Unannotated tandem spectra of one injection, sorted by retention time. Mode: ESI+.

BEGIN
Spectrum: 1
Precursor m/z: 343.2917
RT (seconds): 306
m/z        Rel. Int.
=====================
117.0559   790
120.0784   710
147.0488   936
148.0847   887
165.1661   887
183.1696   1742
184.1791   742
185.1299   919
192.9817   806
220.1472   855
229.2285   790
239.0738   839
240.2000   1565
240.2303   9999
241.2358   1936
261.0304   887
262.1106   823
305.0289   710
END

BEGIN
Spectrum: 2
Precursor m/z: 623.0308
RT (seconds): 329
m/z        Rel. Int.
=====================
120.0810   4370
140.1395   3508
147.1164   3708
171.1148   3443
245.2231   3310
266.2624   5695
277.1166   3775
316.1724   3906
338.2648   3508
343.3509   3508
354.2726   3973
361.2735   8741
363.2882   4437
364.3062   4106
408.9701   3508
492.8684   3508
578.9409   3377
623.0266   9999
END

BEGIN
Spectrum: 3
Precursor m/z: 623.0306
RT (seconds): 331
m/z        Rel. Int.
=====================
101.0743   3348
117.9200   2768
120.0818   4684
136.0727   3258
136.0983   3123
171.1097   3616
191.1885   3748
203.1952   3123
207.1300   2990
264.2779   2945
335.2556   2990
339.2879   2812
363.1045   2855
394.9072   3481
437.1789   3348
525.2817   2855
540.0026   3794
623.0300   9999
END

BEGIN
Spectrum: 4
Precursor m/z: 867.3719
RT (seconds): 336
m/z        Rel. Int.
=====================
136.0750   221
244.2683   307
245.2573   187
258.7265   243
305.2339   187
317.9492   240
337.1543   322
362.1503   206
376.9183   251
431.4235   191
446.4402   195
452.3480   225
453.1177   449
453.1668   9999
453.2303   345
454.1703   2619
455.1673   1194
720.2836   206
END

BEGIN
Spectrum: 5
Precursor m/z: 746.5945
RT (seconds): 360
m/z        Rel. Int.
=====================
161.0939   586
165.0511   577
184.0727   9999
185.0748   2087
199.1100   513
251.0247   604
267.2719   613
308.2940   714
333.1512   604
339.2845   888
341.2654   641
342.1951   494
361.2717   1099
518.3193   595
542.3123   558
551.5092   503
604.5359   732
606.5479   540
END

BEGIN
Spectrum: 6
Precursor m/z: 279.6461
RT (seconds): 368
m/z        Rel. Int.
=====================
68.9333    1621
104.1087   1452
107.0903   1327
113.0096   1368
113.9901   1305
125.0948   1516
139.0308   1874
141.0302   1600
149.0219   9999
154.9420   2084
165.0051   1348
166.0639   1348
180.9581   3769
184.0715   4653
198.9641   2168
210.9654   2442
228.9790   1853
276.1773   1389
END

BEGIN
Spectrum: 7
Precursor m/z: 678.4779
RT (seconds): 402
m/z        Rel. Int.
=====================
127.1485   824
133.0851   3759
134.0886   643
138.0537   589
147.0811   571
165.0925   906
177.1125   1132
184.0722   9999
185.0742   906
189.0886   571
209.1155   1332
213.1634   598
221.1367   842
247.2008   1803
264.2613   661
272.0832   598
291.2305   1758
292.2347   887
END

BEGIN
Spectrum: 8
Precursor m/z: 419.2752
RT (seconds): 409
m/z        Rel. Int.
=====================
109.0367   509
110.0833   448
126.8461   483
127.0378   861
129.0947   518
146.1174   465
155.0693   536
184.0704   843
191.1360   518
214.1804   527
232.0783   641
250.1373   588
264.2618   500
293.1302   1133
371.2588   509
380.1860   492
417.3900   509
419.2772   9999
END

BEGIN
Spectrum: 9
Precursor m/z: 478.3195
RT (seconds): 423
m/z        Rel. Int.
=====================
88.9554    1047
107.0862   854
123.1154   868
134.1480   757
149.1291   730
177.1659   757
202.1198   688
208.1093   1074
210.9781   771
264.2674   730
309.3246   799
310.9068   757
321.2112   688
330.2045   1198
375.1874   785
401.3041   744
419.2400   937
478.3184   9999
END

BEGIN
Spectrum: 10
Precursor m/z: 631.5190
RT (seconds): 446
m/z        Rel. Int.
=====================
120.0795   973
133.0870   1600
177.1130   704
184.0672   1255
221.1778   896
261.2135   717
261.2424   730
266.2168   666
267.1534   704
270.3124   9999
271.3161   1817
274.0897   730
321.3038   1063
333.2291   704
334.2842   730
335.2201   730
475.3180   858
481.2650   679
END

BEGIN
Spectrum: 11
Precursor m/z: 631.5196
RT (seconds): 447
m/z        Rel. Int.
=====================
112.1199   615
114.9921   531
121.1013   550
133.0860   1723
178.1173   578
215.1361   522
257.2486   615
264.2691   606
270.1071   633
270.3147   9999
271.3185   2181
282.2830   540
295.1541   568
305.2517   680
313.2318   736
333.1425   960
337.1146   522
415.2494   746
END

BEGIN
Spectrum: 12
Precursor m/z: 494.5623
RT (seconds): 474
m/z        Rel. Int.
=====================
107.0880   1068
127.0362   906
155.0099   954
168.0676   1003
171.8900   1133
202.1220   922
203.1293   809
209.1280   1003
242.2790   1181
270.3118   954
297.2841   1019
322.2799   890
322.3442   1537
340.3179   1019
375.3212   809
396.4083   842
418.3399   842
494.5611   9999
END

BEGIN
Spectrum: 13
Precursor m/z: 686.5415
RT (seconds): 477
m/z        Rel. Int.
=====================
97.0993    389
98.9848    395
131.0761   464
133.0868   2359
141.1620   491
144.0631   423
150.0894   511
159.1019   409
177.1106   1316
183.2172   478
184.0720   9999
211.2476   832
259.2797   518
269.0980   389
319.1835   395
326.2897   402
365.1104   430
452.3180   430
END

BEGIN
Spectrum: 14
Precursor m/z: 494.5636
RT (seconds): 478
m/z        Rel. Int.
=====================
95.1118    933
124.0919   727
131.0488   741
177.0706   1056
184.0751   864
216.1105   837
234.1175   754
242.2877   699
243.2936   796
248.1324   960
268.3029   1070
286.3042   713
290.1615   672
385.2295   823
391.4027   1015
447.3012   713
479.5306   754
494.5652   9999
END

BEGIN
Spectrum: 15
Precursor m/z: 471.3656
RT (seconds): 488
m/z        Rel. Int.
=====================
117.0709   789
131.0830   892
153.0923   614
165.1609   818
167.0696   1023
205.1263   965
215.1823   687
230.2649   804
237.1842   614
258.2821   804
267.2527   760
296.2883   1009
364.3626   1125
385.3428   731
395.2662   629
430.3546   1096
450.4894   643
471.3629   9999
END

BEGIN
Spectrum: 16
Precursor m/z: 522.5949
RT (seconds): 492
m/z        Rel. Int.
=====================
111.1223   769
135.0382   843
152.9350   670
164.1535   695
179.0681   843
184.0746   1774
256.2609   794
257.2643   819
265.2643   745
282.3160   1005
294.3244   794
330.3455   769
368.2395   732
418.3940   670
506.5629   806
520.3159   918
520.4922   707
522.5948   9999
END

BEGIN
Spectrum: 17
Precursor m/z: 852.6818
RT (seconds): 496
m/z        Rel. Int.
=====================
127.8625   319
146.9840   394
184.0726   9999
185.0720   1360
186.0759   1006
187.0772   339
195.1280   278
204.0917   268
211.0563   278
227.1270   293
235.8243   298
359.2363   339
423.2837   298
477.3794   293
504.8157   283
577.5123   278
584.2625   329
850.6606   597
END

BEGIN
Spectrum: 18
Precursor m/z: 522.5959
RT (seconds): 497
m/z        Rel. Int.
=====================
98.9871    1117
109.0972   947
118.1015   966
150.0995   1023
165.0924   1174
184.0730   1459
185.0735   1042
221.0452   985
237.1198   1117
250.0845   1117
261.0341   1004
266.1233   1326
283.2892   1023
284.9914   1155
350.3704   1099
423.3494   966
480.5256   985
522.5954   9999
END

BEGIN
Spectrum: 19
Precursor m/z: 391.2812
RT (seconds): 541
m/z        Rel. Int.
=====================
86.0972    838
109.1002   873
124.0809   749
149.0230   9999
150.0274   2512
151.0040   962
151.0528   927
157.1050   1069
179.0999   998
185.0703   767
207.1268   838
229.1110   909
269.1469   784
354.1488   731
373.1878   1105
389.2526   1409
389.3056   784
391.2862   1817
END

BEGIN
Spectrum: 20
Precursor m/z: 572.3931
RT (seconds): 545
m/z        Rel. Int.
=====================
121.0661   894
202.1215   1124
239.0505   1302
248.1260   4138
249.1276   1200
266.1397   3537
267.1379   1431
288.1168   1136
295.1775   881
306.8614   804
317.1681   907
400.2394   1213
402.2581   894
460.2714   1903
512.3728   1379
513.3765   1200
570.3732   856
572.3920   9999
END

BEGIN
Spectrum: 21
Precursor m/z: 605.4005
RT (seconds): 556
m/z        Rel. Int.
=====================
124.0876   1067
125.0791   1012
189.0423   1012
225.0757   2856
226.0805   1031
284.2972   1465
285.2997   1664
297.1548   1031
304.1510   2983
321.1186   1085
322.1626   5371
323.1724   1374
416.7002   1211
434.2833   1754
493.2722   1518
495.5638   1031
545.3786   2856
605.3994   9999
END

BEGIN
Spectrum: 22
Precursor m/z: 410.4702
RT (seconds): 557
m/z        Rel. Int.
=====================
47.9525    1088
112.1134   800
177.0865   1168
184.0728   1888
185.0730   752
186.1156   1088
186.2193   784
196.0895   1184
211.1281   880
214.2531   1472
254.2409   720
287.1760   848
299.1831   864
334.0479   912
349.3620   896
390.3669   784
408.4553   832
410.4718   9999
END

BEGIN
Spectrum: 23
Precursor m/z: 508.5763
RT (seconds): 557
m/z        Rel. Int.
=====================
129.0721   743
228.2273   729
254.2802   2314
255.2594   771
256.3015   743
257.2609   814
270.3091   799
272.2866   743
282.3106   1206
286.3062   1023
287.3310   1037
296.3293   799
376.8871   898
377.0956   884
464.5153   799
467.8414   701
487.7665   968
508.5800   9999
END

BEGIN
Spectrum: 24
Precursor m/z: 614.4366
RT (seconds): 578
m/z        Rel. Int.
=====================
149.1044   1507
177.0851   1974
205.1600   1374
225.0691   1241
233.1842   1396
277.1223   1597
308.2932   1352
334.3415   1575
337.2336   1529
341.2976   1308
423.1920   1286
483.5451   1575
502.3087   1507
503.3127   1752
537.3389   1241
611.3436   1263
611.6926   1330
614.4356   9999
END

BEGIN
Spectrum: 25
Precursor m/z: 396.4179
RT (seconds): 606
m/z        Rel. Int.
=====================
96.0796    829
102.0904   767
123.1195   842
158.1523   817
172.1683   4023
180.1868   767
184.0711   1423
196.2007   755
200.1984   1435
214.2147   3862
228.2335   1349
229.2343   1052
233.2241   755
242.2467   755
243.2625   817
284.2919   1980
394.3449   2585
396.4169   9999
END

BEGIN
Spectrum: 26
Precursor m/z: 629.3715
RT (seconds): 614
m/z        Rel. Int.
=====================
109.1053   1048
114.1367   1065
125.1349   1255
132.1091   1357
133.0841   1168
165.0895   1100
177.1104   1306
211.2323   1340
266.2853   1821
286.3145   1065
355.2842   1460
356.2905   1065
383.3075   1581
523.4728   1255
524.4706   1134
575.2877   1512
626.5768   1168
629.3723   9999
END

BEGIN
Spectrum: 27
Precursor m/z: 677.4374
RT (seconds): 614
m/z        Rel. Int.
=====================
110.0625   829
121.0902   903
184.0729   9999
185.0740   1398
264.2733   1659
267.1030   844
269.1634   859
282.3093   844
335.3318   903
396.4161   1077
420.3316   961
438.4917   888
482.5276   1499
494.5692   2373
538.5207   1005
576.5184   859
675.4892   1616
677.4339   4599
END

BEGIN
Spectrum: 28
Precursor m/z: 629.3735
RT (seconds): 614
m/z        Rel. Int.
=====================
111.0911   719
124.0857   732
136.0892   719
266.2828   1643
267.2816   1861
275.2508   809
337.2463   796
355.2844   1515
356.3528   809
357.2966   706
382.2596   847
383.3186   2182
411.3325   873
510.5611   757
523.4689   1335
524.4800   783
613.6786   809
629.3730   9999
END

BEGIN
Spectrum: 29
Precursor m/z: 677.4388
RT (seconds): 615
m/z        Rel. Int.
=====================
115.0327   1014
141.1676   1334
153.0788   1452
184.0722   9999
185.0807   1014
203.1757   1081
211.0970   1014
230.8782   1047
264.2622   2112
294.3284   1334
337.2293   1571
369.2900   1014
396.4278   1047
409.3247   1047
483.5320   2280
494.5668   1638
575.5027   1638
675.5087   1841
END

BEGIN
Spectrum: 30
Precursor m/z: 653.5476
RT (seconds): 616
m/z        Rel. Int.
=====================
103.9705   518
118.0885   594
190.1243   525
192.1370   1248
207.0648   1125
225.0747   9999
226.0749   607
243.0847   1863
264.1228   7153
264.1639   634
264.2679   969
265.1223   600
282.1312   2210
283.1341   546
337.1976   1855
355.2072   1241
355.2860   539
381.2971   887
END

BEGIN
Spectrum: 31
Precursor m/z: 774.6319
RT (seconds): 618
m/z        Rel. Int.
=====================
124.9975   1055
166.0950   1642
167.0394   804
184.0730   9999
184.1162   726
185.0739   1669
361.2727   847
385.2760   2126
387.2886   674
392.2952   1512
494.5634   1754
495.5676   1461
635.5307   1210
770.6035   1055
771.6089   2472
772.5339   760
772.6212   2334
774.6360   2385
END

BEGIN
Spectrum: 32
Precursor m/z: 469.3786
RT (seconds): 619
m/z        Rel. Int.
=====================
52.9315    2766
104.9737   4552
198.2220   4637
199.2287   2681
240.2719   4680
244.2665   9999
254.2799   8466
256.2618   2596
282.3141   3659
287.1765   7997
288.1920   4169
305.1834   3062
338.1929   2637
450.4660   3062
450.5107   3872
466.5422   5022
467.5362   5830
469.3804   4426
END

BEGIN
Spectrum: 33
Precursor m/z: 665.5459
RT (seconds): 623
m/z        Rel. Int.
=====================
135.0771   1183
161.0862   928
196.0560   842
202.1187   1141
204.1365   6127
205.1364   789
250.1403   1503
264.2640   853
266.1370   970
268.2940   1088
276.1208   9999
277.1225   1471
294.1317   3796
295.1312   928
433.3614   768
482.5287   1141
483.5263   1045
662.7628   1705
END

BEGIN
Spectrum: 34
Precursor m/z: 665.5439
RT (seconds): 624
m/z        Rel. Int.
=====================
124.0874   1080
167.1079   1080
172.0805   1378
182.0486   1096
183.2117   1229
202.1251   1511
204.1364   6493
205.1401   1694
249.1195   1146
254.2774   1279
276.1205   9999
277.1207   2093
294.1329   3454
455.4966   1362
482.5322   1561
492.6556   1262
494.5566   1561
662.7496   1960
END

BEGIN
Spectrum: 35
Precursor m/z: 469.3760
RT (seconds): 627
m/z        Rel. Int.
=====================
111.1180   3670
177.0865   3140
198.2174   3044
226.2547   4299
227.2524   3476
239.1813   2898
243.9886   3428
254.2452   4009
258.2725   3331
268.2990   3960
269.2969   3864
270.2960   3044
276.8385   3189
287.1725   9999
310.3531   3283
398.3904   3044
437.3183   3044
467.2268   3140
END

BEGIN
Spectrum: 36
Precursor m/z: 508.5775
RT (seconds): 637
m/z        Rel. Int.
=====================
105.0674   949
109.1174   854
150.8839   886
228.2285   949
251.2224   981
254.2841   949
256.3046   934
270.3090   2136
271.3159   1028
282.3194   1377
286.3127   918
287.2999   854
311.3160   1012
461.3406   902
492.5604   2373
493.5553   1202
506.5557   1882
508.5782   9999
END

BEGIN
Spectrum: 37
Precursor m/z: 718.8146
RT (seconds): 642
m/z        Rel. Int.
=====================
104.9924   321
121.1011   425
184.0730   9999
185.0749   1042
222.1515   265
255.2342   333
258.2728   417
339.2878   317
377.3083   272
438.5019   886
439.5023   469
482.5294   437
577.5174   429
578.5261   381
579.5820   305
700.2699   269
716.5505   269
718.8132   1571
END

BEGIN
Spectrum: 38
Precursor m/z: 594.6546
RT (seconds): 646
m/z        Rel. Int.
=====================
115.0849   2055
123.1333   2147
254.2825   7885
255.2846   3589
268.3017   5214
282.3161   6899
284.2936   4448
285.0287   2331
464.5206   3466
482.5243   3374
492.5461   9999
493.5484   2301
494.5621   2976
506.5690   4172
538.5859   3803
539.6010   2639
592.6403   3098
594.6482   4416
END

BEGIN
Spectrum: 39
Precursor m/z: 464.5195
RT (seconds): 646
m/z        Rel. Int.
=====================
94.0644    1252
123.1179   1252
124.0886   1472
171.1777   1274
183.1696   1252
189.1659   1428
214.2497   1977
228.2342   1142
242.0993   1252
242.2447   1252
254.2832   1274
292.2964   1142
421.1729   1186
424.4526   2483
445.9000   1582
450.5065   1406
462.5065   2614
464.5222   9999
END

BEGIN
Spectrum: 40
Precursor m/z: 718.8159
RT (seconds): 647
m/z        Rel. Int.
=====================
139.1180   376
166.0951   392
177.1293   392
184.0728   9999
185.0768   796
235.1291   392
235.1656   364
237.2308   426
259.2357   398
265.1709   370
266.2012   493
438.5009   1749
439.5057   387
482.5271   387
577.5230   1267
577.6655   549
716.7947   947
718.8128   2259
END

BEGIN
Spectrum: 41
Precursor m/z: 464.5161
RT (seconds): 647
m/z        Rel. Int.
=====================
100.0400   1068
123.1155   923
124.0856   923
135.0038   851
188.0601   909
200.2340   779
253.0039   923
272.2808   880
272.3300   866
291.1586   779
308.2878   923
326.3372   851
370.1805   765
408.2074   880
424.4483   1039
425.4507   765
462.4985   1587
464.5152   9999
END

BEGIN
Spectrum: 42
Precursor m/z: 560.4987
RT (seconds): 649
m/z        Rel. Int.
=====================
101.0882   769
109.1032   606
123.1152   618
133.1071   664
134.0766   839
247.0847   641
266.2849   676
278.2361   851
284.2960   1817
287.3109   652
299.2279   641
307.2235   652
311.2573   781
314.3123   583
338.3451   594
557.5616   618
558.0687   664
560.5001   9999
END

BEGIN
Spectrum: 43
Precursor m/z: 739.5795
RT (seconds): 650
m/z        Rel. Int.
=====================
120.9634   1367
130.0361   1346
131.0012   1346
164.0102   1944
184.0726   9999
184.0996   1474
185.0753   1389
186.0746   1261
247.1464   3332
361.2716   1517
402.2646   1367
438.4947   1623
439.5014   2201
482.5316   1304
483.5268   1367
487.4423   1346
601.5226   1752
683.4989   3781
END

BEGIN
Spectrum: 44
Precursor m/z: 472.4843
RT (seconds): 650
m/z        Rel. Int.
=====================
109.1127   800
126.0550   800
139.1529   773
147.1177   951
168.1351   842
229.1865   800
264.1421   897
287.1790   690
295.2016   690
308.0500   938
322.2346   690
374.2021   965
424.3842   759
428.2421   704
441.4731   745
451.5114   1476
453.3379   842
472.4870   9999
END

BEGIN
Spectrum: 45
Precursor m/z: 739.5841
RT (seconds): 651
m/z        Rel. Int.
=====================
164.0047   3405
184.0729   9999
185.0746   1299
247.1403   2126
258.2868   1299
285.2628   1200
361.2811   2323
363.2937   1221
438.5009   1496
454.4872   1614
482.5240   1496
483.5608   1456
511.5726   1200
601.5294   1200
681.4914   2362
683.5522   1476
735.5843   1318
736.5530   1181
END

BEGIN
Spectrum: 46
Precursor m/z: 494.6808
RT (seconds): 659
m/z        Rel. Int.
=====================
95.1121    593
124.1214   584
152.1864   548
210.1775   521
273.1751   368
421.1135   368
448.4491   341
450.4258   377
464.6544   467
466.3744   539
474.2687   404
478.6765   413
478.7343   440
491.6878   467
492.4504   620
492.7209   674
494.6814   9999
END

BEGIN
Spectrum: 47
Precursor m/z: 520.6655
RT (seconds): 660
m/z        Rel. Int.
=====================
72.0473    6867
109.1325   9402
120.0118   5671
245.2297   4328
340.8195   5372
405.3203   6118
417.4858   9999
464.6645   7464
472.4514   5969
472.4947   8657
479.4778   4776
482.6872   6118
491.6519   4328
502.1281   5820
504.6706   5074
506.6761   7464
517.5385   5372
518.7074   9104
END

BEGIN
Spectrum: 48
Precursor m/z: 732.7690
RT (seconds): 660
m/z        Rel. Int.
=====================
131.1619   428
135.0449   351
184.1294   9999
185.1342   527
193.0796   413
339.3907   532
340.3890   382
538.6859   341
552.5032   320
588.7195   403
607.5669   418
608.5735   377
663.6536   640
664.4232   315
687.6528   1698
688.6590   2866
689.6504   434
732.7739   790
END

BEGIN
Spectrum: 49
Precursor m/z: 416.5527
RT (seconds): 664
m/z        Rel. Int.
=====================
118.1202   7426
121.1360   3571
241.2516   9999
244.1506   5000
279.2841   4570
313.2958   4570
328.3756   5141
331.3255   5571
369.3871   6572
370.4156   5000
372.3543   6142
373.4254   6000
377.4200   5000
414.2828   7856
END

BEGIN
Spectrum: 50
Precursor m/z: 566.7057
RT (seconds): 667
m/z        Rel. Int.
=====================
97.1139    1507
124.1283   1578
199.1959   1507
268.3370   2798
284.3343   9999
285.3381   3276
286.3526   2201
287.3505   1986
297.3156   1507
311.3600   2225
345.1060   1627
520.1872   1555
520.6555   5000
521.6775   1531
522.6418   2895
548.6492   1961
564.6953   3325
566.7057   3110
END

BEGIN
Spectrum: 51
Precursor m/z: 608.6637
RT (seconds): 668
m/z        Rel. Int.
=====================
133.0879   1433
172.1083   1164
258.2742   985
282.3123   9999
283.3164   2583
283.3522   1627
284.2579   970
284.2908   1373
285.3066   1075
309.1618   1015
310.3488   955
520.5786   1925
521.5791   2075
522.5861   1015
538.5770   1522
590.6184   955
606.6821   3418
608.6647   1805
END

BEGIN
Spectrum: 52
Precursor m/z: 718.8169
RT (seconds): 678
m/z        Rel. Int.
=====================
147.9107   519
184.0731   9999
185.0750   1174
187.0797   555
265.2999   710
283.2554   564
313.2702   591
339.2932   855
378.2780   591
449.4989   655
466.5387   537
482.5525   646
575.5389   591
577.5203   919
656.4913   601
715.5276   555
716.8118   828
718.8152   3366
END

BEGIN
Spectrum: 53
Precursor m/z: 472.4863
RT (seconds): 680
m/z        Rel. Int.
=====================
109.0909   346
124.0900   367
201.1011   396
220.1711   475
233.2277   699
235.2142   454
253.0732   353
258.2762   396
281.3085   490
309.6746   396
322.3597   483
328.1493   375
335.3249   353
429.3950   425
469.5429   1246
470.5277   490
470.5542   454
472.4861   9999
END

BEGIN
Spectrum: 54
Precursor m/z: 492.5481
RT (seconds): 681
m/z        Rel. Int.
=====================
101.0644   1492
125.0973   1784
140.0831   1418
166.0975   1394
202.1567   1443
228.2517   1687
240.2671   1809
242.2853   2519
254.2850   1907
256.2626   2323
268.3067   1931
269.3170   1589
270.3122   1589
271.3216   2593
461.4110   1443
490.4955   3105
490.5371   1687
492.5512   9999
END

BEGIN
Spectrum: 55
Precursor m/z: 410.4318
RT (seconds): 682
m/z        Rel. Int.
=====================
109.1153   2590
124.1203   2151
125.1278   1992
158.1517   7133
171.9002   2390
175.0734   2112
185.1346   2112
186.1790   2629
230.1585   2311
243.2525   2749
273.1458   2112
320.2559   2071
347.3834   2032
351.1763   2151
369.2648   2112
393.4373   3305
408.4661   2430
410.4318   9999
END

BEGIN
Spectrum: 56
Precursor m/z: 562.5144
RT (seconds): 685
m/z        Rel. Int.
=====================
99.0795    1130
124.0856   1921
125.1055   1186
147.1182   1186
167.1050   1130
179.0035   1111
206.9002   1186
256.2694   1130
270.3146   1826
284.2912   3408
284.3224   1883
285.2933   1562
286.3100   1846
371.2269   1149
387.2166   1394
515.1058   1318
520.5817   1826
562.5132   9999
END

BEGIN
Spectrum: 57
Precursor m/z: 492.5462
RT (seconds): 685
m/z        Rel. Int.
=====================
110.0766   1200
179.8076   1200
209.1565   1345
242.2848   2008
244.2642   1242
254.2820   2361
256.2630   1677
268.2937   1221
272.3054   1490
298.3163   1387
335.3559   1366
339.3208   1200
454.7294   1324
478.5273   3105
479.5334   1366
490.4865   3872
490.5325   2174
492.5446   9999
END

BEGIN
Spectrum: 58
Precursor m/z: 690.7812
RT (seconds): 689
m/z        Rel. Int.
=====================
149.0485   2287
167.0536   1896
179.1446   2059
181.0813   1960
182.9612   1929
183.8819   1929
184.0688   3039
222.0855   2091
264.2574   1929
283.3312   2287
357.0577   2907
419.3159   2484
430.0935   1960
431.0856   2810
467.5305   2451
483.5248   2614
619.5657   1929
690.7780   9999
END

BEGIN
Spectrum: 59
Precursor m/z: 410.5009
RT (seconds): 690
m/z        Rel. Int.
=====================
123.1352   471
136.1132   569
139.8798   540
144.1653   510
154.1792   550
158.1783   9999
159.1835   1659
166.1268   559
200.2407   687
214.2501   451
219.1252   530
229.1904   657
298.3505   540
333.3686   491
345.2027   481
354.2625   608
408.4884   500
410.4968   5209
END

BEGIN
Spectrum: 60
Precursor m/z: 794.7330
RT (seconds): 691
m/z        Rel. Int.
=====================
111.1151   773
125.0173   708
133.1149   698
158.9874   676
184.1024   9999
195.0325   2038
200.8911   633
263.9586   633
267.3298   698
301.1847   654
461.3299   923
618.7114   837
655.6552   719
733.6295   1019
735.6329   965
792.6652   1019
792.9446   933
794.7331   912
END

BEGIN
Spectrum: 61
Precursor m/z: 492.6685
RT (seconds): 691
m/z        Rel. Int.
=====================
109.1300   1088
110.0498   1035
121.1330   1000
139.0768   1140
172.2117   1017
177.1591   1193
190.8148   1175
198.2370   1053
256.3206   1035
277.2507   983
291.3007   1105
319.2656   1263
329.7222   1017
473.3346   1017
478.6535   1701
490.5279   1193
490.6542   2946
492.6686   9999
END

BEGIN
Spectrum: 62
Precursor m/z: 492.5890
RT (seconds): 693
m/z        Rel. Int.
=====================
94.0815    906
123.1227   853
124.0934   867
137.1456   853
148.1066   987
180.0897   867
187.0814   906
240.2844   1013
242.3018   2066
244.2845   867
254.3070   1614
255.3059   920
272.3387   840
357.8388   1013
478.5751   947
490.5319   2040
490.5720   2293
492.5907   9999
END

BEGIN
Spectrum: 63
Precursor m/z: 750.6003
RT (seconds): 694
m/z        Rel. Int.
=====================
164.0235   886
164.0550   831
184.0864   9999
191.1985   886
255.9765   886
272.1747   886
361.2999   1695
362.3037   799
363.3092   1662
389.3371   1893
390.3378   1127
466.5721   1400
482.5586   1116
538.6341   1433
550.5468   788
606.5986   930
746.5780   820
747.9012   831
END

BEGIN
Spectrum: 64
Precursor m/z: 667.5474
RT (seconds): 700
m/z        Rel. Int.
=====================
81.9128    1134
124.0875   1542
163.0957   1383
189.1160   1428
254.2805   1882
256.2639   1293
270.3025   1451
272.1489   1202
282.3128   1792
299.0971   1338
300.2946   1224
316.3382   1361
326.3399   1269
331.2527   1269
466.5310   1565
510.5565   1792
664.6904   1315
667.5490   9999
END

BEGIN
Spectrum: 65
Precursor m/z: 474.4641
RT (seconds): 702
m/z        Rel. Int.
=====================
124.0867   1103
125.0839   958
133.1026   886
176.0381   1031
189.1244   1048
190.1372   1211
224.1976   940
245.9365   1031
251.1575   1031
252.2326   1266
253.2344   1031
257.1496   1085
371.2431   976
389.2708   1157
391.0769   1048
431.3452   1067
472.3784   904
472.4879   9999
END

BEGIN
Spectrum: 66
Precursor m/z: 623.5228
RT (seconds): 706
m/z        Rel. Int.
=====================
107.0865   1610
111.1185   1636
129.0973   1662
222.1431   1688
254.2856   3852
255.2914   1636
282.3142   3930
283.3159   2639
284.2992   1926
296.3245   2110
310.3540   2374
371.2906   2558
492.5453   1636
510.5533   1636
520.5839   2507
522.5958   1662
620.6613   1636
623.5225   9999
END

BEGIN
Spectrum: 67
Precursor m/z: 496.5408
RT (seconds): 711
m/z        Rel. Int.
=====================
240.2651   812
254.2814   1816
255.2809   1406
256.2612   512
268.2947   939
269.3040   601
270.3130   406
272.2942   378
282.3139   618
310.3391   382
452.4820   1162
453.4812   1321
454.4771   386
478.5306   748
479.5373   378
493.5465   748
494.5587   2771
496.5415   9999
END

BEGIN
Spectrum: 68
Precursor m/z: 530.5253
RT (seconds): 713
m/z        Rel. Int.
=====================
112.0733   3117
120.0880   4118
164.0055   3410
179.2087   3530
190.1011   3000
232.0749   3410
255.2781   3999
258.2754   3764
263.7249   3647
281.1344   3000
283.1812   3117
322.2196   3352
330.2292   3000
342.0439   3530
387.2893   3471
429.2083   3530
515.5040   3059
528.5480   9999
END

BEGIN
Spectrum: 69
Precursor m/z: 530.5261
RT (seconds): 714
m/z        Rel. Int.
=====================
121.0638   2047
124.0831   2325
149.1096   2232
156.9879   3303
179.0998   2186
181.0443   2372
185.1758   2279
247.2002   2883
256.3052   2558
259.2797   2512
265.1442   3257
272.2931   2605
301.1391   2464
352.3480   2279
353.1880   2325
512.5211   2372
528.5443   9999
530.5286   9906
END

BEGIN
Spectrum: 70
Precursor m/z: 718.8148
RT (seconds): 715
m/z        Rel. Int.
=====================
183.8447   896
184.0727   9999
184.1116   760
185.0767   1190
209.1140   785
279.1053   846
283.2668   1227
339.2767   748
341.3167   933
352.3517   798
378.3239   785
429.3241   773
466.5401   2663
471.4167   883
482.5213   981
577.5219   1644
716.8004   1141
718.8124   4895
END

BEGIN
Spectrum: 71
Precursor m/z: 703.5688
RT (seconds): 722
m/z        Rel. Int.
=====================
104.1045   706
127.1490   904
133.0846   743
135.1215   743
142.1685   743
156.9785   756
181.1119   768
184.0736   9999
185.0795   843
189.1686   719
192.1025   806
307.2998   929
339.2904   2242
340.0669   743
340.2907   1772
435.1818   954
466.5353   1338
562.5283   879
END

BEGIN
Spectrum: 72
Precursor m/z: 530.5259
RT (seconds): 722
m/z        Rel. Int.
=====================
77.0649    2086
162.0492   2284
166.0949   2165
185.1166   2362
195.8171   2008
255.1708   1929
257.1178   2086
280.2593   2086
393.1514   1969
443.1747   2873
454.5155   3623
479.7578   2008
523.4837   2362
528.4208   2756
528.5020   2165
528.5493   7206
528.6401   2678
530.5298   9999
END

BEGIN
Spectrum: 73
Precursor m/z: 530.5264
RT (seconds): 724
m/z        Rel. Int.
=====================
115.0453   1894
140.1488   1894
149.1267   1987
200.2083   1925
230.1353   1770
244.9740   1645
248.2109   1645
260.1256   1957
266.2817   2267
286.3280   1925
292.3056   1925
297.0760   1894
387.2886   2546
473.3050   2484
478.5130   1987
528.5043   1802
528.5494   9999
530.5311   8788
END

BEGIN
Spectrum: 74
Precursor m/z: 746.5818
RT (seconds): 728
m/z        Rel. Int.
=====================
101.0744   1286
104.1043   1123
130.1608   1087
184.0724   9999
184.1092   1504
186.0834   996
239.2002   996
340.0808   1033
466.5343   3659
467.5338   2988
603.5355   3877
604.5322   1359
605.5522   6469
606.5519   2807
606.6221   1014
607.5580   1214
609.5251   1811
744.5824   3225
END

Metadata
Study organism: Pseudomonas aeruginosa group
Acquired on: maXis
Study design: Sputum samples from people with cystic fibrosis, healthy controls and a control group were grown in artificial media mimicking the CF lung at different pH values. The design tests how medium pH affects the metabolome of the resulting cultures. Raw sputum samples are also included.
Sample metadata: material: sputum (uncultured); health: cystic fibrosis
Data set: WinCF pH Experiments
Keywords: cystic fibrosis
